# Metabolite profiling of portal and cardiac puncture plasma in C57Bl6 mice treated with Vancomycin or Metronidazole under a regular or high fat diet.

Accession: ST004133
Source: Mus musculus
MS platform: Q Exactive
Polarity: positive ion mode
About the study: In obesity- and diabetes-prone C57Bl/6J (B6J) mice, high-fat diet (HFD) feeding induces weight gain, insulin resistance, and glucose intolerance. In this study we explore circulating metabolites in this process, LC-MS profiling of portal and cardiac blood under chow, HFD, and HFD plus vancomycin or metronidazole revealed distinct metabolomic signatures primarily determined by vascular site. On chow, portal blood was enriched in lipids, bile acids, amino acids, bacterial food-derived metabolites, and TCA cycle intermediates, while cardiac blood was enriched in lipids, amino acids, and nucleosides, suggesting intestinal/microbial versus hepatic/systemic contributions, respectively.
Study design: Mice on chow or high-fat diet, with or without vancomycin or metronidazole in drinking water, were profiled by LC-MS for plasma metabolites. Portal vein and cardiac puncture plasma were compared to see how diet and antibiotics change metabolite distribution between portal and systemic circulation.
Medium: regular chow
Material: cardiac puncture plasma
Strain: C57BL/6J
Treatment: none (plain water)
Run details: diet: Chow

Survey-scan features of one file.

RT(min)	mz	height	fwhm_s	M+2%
7.37	261.129	2.9e5	11	-
7.37	402.222	1.7e5	3	-
7.38	675.537	1.8e5	4	-
7.39	217.103	6.6e5	12	-
7.39	697.519	3.4e5	3	-
7.39	294.929	2.6e5	2	-
7.40	158.956	5.7e5	2	-
7.40	668.864	1.6e6	5	-
7.40	236.070	1.5e6	6	-
7.40	703.358	4.8e5	5	-
7.40	737.853	3.2e5	3	-
7.40	669.366	2.9e5	5	-
7.41	185.114	3.4e5	8	-
7.41	199.989	2.7e5	6	-
7.41	202.179	9.6e5	3	-
7.41	270.975	4.3e5	6	-
7.41	101.003	2.7e5	6	-
7.41	635.372	2.5e5	4	-
7.42	135.002	9.7e5	6	-
7.42	771.345	6.5e5	5	-
7.42	737.352	5.1e5	6	-
7.42	600.878	4.0e5	4	-
7.42	78.094	2.7e5	6	-
7.42	70.539	2.4e5	3	-
7.42	277.096	1.9e5	3	-
7.42	736.851	2.2e6	5	-
7.42	132.002	1.3e6	7	-
7.42	70.540	3.6e5	3	-
7.42	85.648	2.4e5	5	-
7.43	567.888	1.4e6	5	-
7.43	432.915	9.8e5	6	-
7.43	304.057	2.6e5	2	-
7.43	104.106	6.4e5	7	-
7.44	70.540	3.1e5	2	-
7.44	305.155	1.8e5	5	-
7.44	157.083	2.0e5	2	-
7.45	146.092	7.9e5	3	-
7.45	105.042	5.0e5	6	-
7.46	630.442	5.0e5	5	-
7.46	608.461	2.9e5	4	-
7.47	104.106	1.4e6	2	-
7.47	299.104	4.2e5	3	-
7.47	321.085	1.8e5	2	-
7.48	173.077	8.1e5	5	-
7.48	780.543	2.0e5	4	-
7.48	172.151	1.9e5	12	-
7.49	143.153	3.5e5	3	-
7.49	628.426	2.4e5	2	-
7.50	145.108	1.3e6	3	-
7.50	118.122	4.0e5	4	-
7.50	135.101	2.3e5	15	-
7.50	75.099	7.4e5	14	-
7.50	100.111	1.8e5	14	-
7.51	126.136	6.8e5	1	-
7.51	606.445	2.3e5	4	-
7.52	143.153	3.7e5	11	-
7.52	423.734	3.3e5	3	-
7.52	366.009	4.8e5	3	-
7.52	379.246	3.8e5	4	-
7.52	501.984	3.4e5	3	-
7.53	261.142	4.9e5	4	-
7.53	433.997	4.3e5	3	-
7.53	142.085	3.3e5	6	-
7.53	80.130	2.3e6	1	-
7.53	421.256	1.5e6	5	-
7.53	222.147	5.1e5	3	-
7.53	437.083	2.2e5	3	-
7.53	505.070	2.1e5	3	-
7.53	100.075	2.0e5	16	-
7.54	230.036	1.3e6	3	-
7.54	369.095	1.1e6	3	-
7.54	580.429	1.1e6	3	6
7.54	301.109	7.2e5	3	-
7.54	440.169	2.2e5	3	-
7.54	602.411	5.1e5	3	-
7.54	174.123	2.4e5	3	-
7.55	141.065	5.9e5	3	-
7.55	758.562	3.7e5	7	-
7.56	377.146	6.3e5	3	-
7.56	125.129	5.2e5	2	-
7.56	448.219	2.6e5	2	-
7.56	786.593	2.1e5	9	-
7.56	130.085	1.2e6	5	-
7.56	306.073	7.6e5	5	-
7.56	550.384	4.3e5	3	-
7.56	238.086	4.0e5	3	-
7.56	309.159	3.9e5	3	-
7.57	572.366	3.3e5	3	-
7.57	132.101	8.7e5	3	-
7.57	578.414	3.6e5	4	-
7.57	566.414	1.9e5	3	-
7.58	148.096	9.2e5	6	-
7.58	151.096	2.7e5	11	-
7.58	659.307	1.8e5	4	-
7.59	146.979	2.8e5	14	-
7.60	118.122	1.1e6	3	-
7.60	103.130	2.7e5	16	-
7.60	173.200	2.3e5	15	-
7.60	380.187	2.5e6	4	2
7.60	591.321	1.2e6	4	-
7.60	402.169	8.1e5	4	-
7.60	658.304	6.1e5	4	-
7.60	470.157	3.5e5	4	-
7.60	142.085	2.5e5	5	-
7.60	167.153	2.4e5	17	-
7.60	261.187	2.2e5	3	-
7.61	570.350	1.1e6	4	-
7.61	377.230	1.8e5	4	-
7.61	548.370	4.9e5	3	-
7.61	195.002	3.6e5	5	-
7.61	260.184	1.6e6	3	-
7.62	614.335	3.2e5	3	-
7.62	132.101	1.9e6	3	-
7.62	574.380	8.4e5	3	-
7.62	130.122	4.4e5	3	-
7.62	216.984	2.0e5	4	-
7.63	400.107	2.3e5	5	-
7.63	98.984	1.7e5	5	-
7.64	566.318	2.5e6	3	-
7.64	173.020	9.0e5	5	-
7.64	195.122	4.9e5	11	-
7.64	144.981	4.6e5	13	-
7.64	634.304	3.4e5	3	-
7.64	139.122	2.4e5	16	-
7.64	142.947	1.1e6	3	-
7.64	164.929	6.4e5	3	-
7.64	612.320	2.0e5	3	-
7.64	239.147	1.8e5	11	-
7.65	128.106	3.1e5	4	-
7.65	162.075	2.0e6	3	-
7.65	590.354	3.7e5	2	-
7.65	443.771	2.6e5	3	-
7.65	572.365	2.4e5	3	-
7.65	396.161	2.1e5	2	-
7.66	583.295	7.7e5	3	-
7.66	242.924	7.1e5	2	-
7.66	180.903	5.7e5	2	-
7.66	174.937	2.5e5	2	-
7.66	144.065	2.4e5	3	-
7.66	145.169	1.8e5	14	-
7.66	538.384	2.1e6	3	6
7.66	550.384	1.7e6	3	-
7.66	158.921	8.2e5	2	-
7.66	106.950	6.3e5	1	-
7.66	174.895	6.0e5	1	-
7.66	628.294	2.8e5	2	-
7.66	401.259	2.3e5	3	-
7.67	124.922	1.6e6	1	-
7.67	132.101	8.0e5	8	-
7.67	189.051	4.0e5	3	-
7.67	264.863	1.8e5	2	-
7.67	258.897	1.3e6	2	14
7.67	196.877	9.8e5	2	-
7.67	443.269	5.4e5	4	-
7.67	510.353	2.6e5	3	-
7.68	576.338	8.0e5	4	10
7.68	106.950	6.7e5	5	-
7.68	588.339	5.9e5	4	-
7.68	342.858	3.9e5	2	-
7.68	426.819	3.6e5	6	-
7.68	280.837	3.2e5	2	-
7.68	174.895	1.9e6	5	-
7.68	453.734	4.9e5	4	-
7.68	176.893	3.0e5	4	-
7.68	510.780	2.9e5	4	-
7.68	480.342	2.4e5	3	-
7.68	277.103	2.1e5	4	-
7.69	190.911	2.5e6	6	-
7.69	214.849	5.1e5	5	-
7.69	192.909	4.3e5	6	-
7.69	580.276	4.1e5	3	-
7.69	233.077	3.7e5	10	-
7.69	364.798	2.0e5	2	-
7.69	212.850	2.5e6	5	-
7.69	444.791	5.1e5	4	-
7.69	380.772	3.7e5	4	-
7.70	296.811	6.0e5	4	-
7.70	464.199	4.6e5	3	-
7.70	696.671	2.4e5	3	-
7.70	454.236	1.9e5	4	-
7.70	526.754	1.1e6	4	48
7.70	462.763	3.2e5	3	-
7.70	298.809	1.8e5	3	-
7.70	358.832	1.5e6	5	-
7.70	252.044	1.0e6	4	9
7.70	294.841	8.8e5	3	-
7.70	710.647	7.0e5	3	69
7.70	794.608	3.5e5	2	72
7.70	778.633	3.0e5	3	-
7.70	166.950	2.5e5	4	-
7.70	382.770	2.0e5	3	-
7.71	374.806	2.6e6	3	32
7.71	276.869	1.4e6	5	-
7.71	442.793	1.3e6	4	-
7.71	690.250	6.4e5	4	23
7.71	628.686	6.3e5	3	-
7.71	610.713	5.8e5	3	-
7.71	126.920	4.5e5	4	-
7.71	360.830	4.4e5	5	-
7.71	774.210	2.0e5	3	-
